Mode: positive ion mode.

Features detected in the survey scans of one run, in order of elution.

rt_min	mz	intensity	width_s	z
11.28	1057.506	3.4e1	3	-
11.28	524.005	2.2e1	4	-
11.28	184.073	2.1e1	4	-
11.29	545.760	1.9e1	5	-
11.29	413.189	1.7e1	4	-
11.31	158.005	2.8e1	5	-
11.31	287.113	2.0e1	5	-
11.31	1147.399	1.7e1	7	-
11.31	1052.526	3.7e1	5	-
11.31	602.217	2.7e1	5	-
11.31	110.022	2.7e1	12	-
11.31	553.231	2.1e1	6	-
11.32	546.317	7.0e1	5	-
11.32	596.266	4.8e1	11	-
11.32	524.264	4.2e1	3	-
11.32	141.964	3.0e1	10	-
11.32	544.742	2.0e1	4	-
11.32	638.160	1.7e1	3	-
11.32	286.110	1.4e1	4	-
11.33	637.139	5.1e1	6	-
11.33	471.192	2.6e1	4	-
11.33	130.011	1.4e1	2	-
11.34	539.259	4.4e1	5	-
11.34	702.322	1.8e1	5	-
11.34	184.978	1.6e1	5	-
11.35	243.202	3.5e1	6	-
11.35	568.202	3.3e1	4	-
11.36	601.218	7.0e1	3	-
11.36	634.155	3.1e1	4	-
11.36	617.199	1.5e1	5	-
11.37	505.215	3.2e1	5	-
11.37	158.004	2.3e1	3	-
11.38	482.297	5.8e1	9	-
11.39	101.075	1.5e1	8	-
11.40	545.220	2.2e1	5	-
11.40	115.967	2.0e1	10	-
11.40	112.522	1.6e1	4	-
11.40	145.957	1.5e1	4	-
11.41	334.227	3.3e1	3	-
11.41	275.191	2.8e1	8	-
